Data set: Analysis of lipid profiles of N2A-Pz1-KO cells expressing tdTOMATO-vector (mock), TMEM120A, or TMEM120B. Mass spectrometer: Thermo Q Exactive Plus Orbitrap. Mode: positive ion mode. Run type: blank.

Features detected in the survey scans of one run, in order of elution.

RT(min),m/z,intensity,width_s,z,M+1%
15.34,754.6912,2.5e4,13,1,48
15.34,367.3355,1.8e4,24,-,-
15.34,442.3370,1.4e4,13,-,-
15.34,402.2846,1.3e4,5,-,-
15.35,680.6903,3.0e4,13,-,-
15.35,584.4729,2.0e4,127,-,-
15.35,687.6988,1.7e4,10,-,-
15.35,321.3148,1.5e4,27,-,-
15.35,571.5782,1.4e4,8,-,-
15.36,390.3209,1.4e4,9,-,-
15.36,592.9487,3.7e4,494,-,-
15.36,465.4662,1.5e4,10,-,-
15.36,358.2405,1.5e4,15,-,-
15.36,553.6107,1.5e4,10,-,-
15.36,434.3346,1.3e4,5,-,-
15.37,725.7204,1.6e4,10,-,-
15.37,534.9621,1.5e4,9,-,-
15.37,452.3213,1.5e4,10,-,-
15.38,584.5606,3.9e4,11,1,45
15.38,547.5808,3.6e4,20,-,-
15.38,568.3474,3.1e4,194,-,-
15.38,487.4466,1.9e4,80,-,-
15.38,507.5496,1.7e4,14,-,-
15.38,684.6489,1.7e4,15,-,-
15.38,358.1499,1.7e4,4,-,-
15.38,370.3544,1.4e4,4,-,-
15.39,552.6074,3.4e4,15,-,-
15.39,689.5681,3.1e4,12,-,-
15.39,698.6285,2.6e4,12,-,-
15.39,738.7325,1.9e4,14,-,-
15.39,752.5641,1.5e4,5,-,-
15.39,417.3763,1.3e4,20,-,-
15.39,445.4078,1.3e4,5,-,-
15.40,696.7224,2.4e4,20,-,-
15.40,619.6381,2.2e4,24,-,-
15.40,682.7068,2.0e4,18,-,-
15.40,337.3289,2.0e4,57,-,-
15.40,538.5919,1.8e4,16,-,-
15.40,562.9931,1.7e4,48,-,-
15.40,399.2360,1.4e4,4,-,-
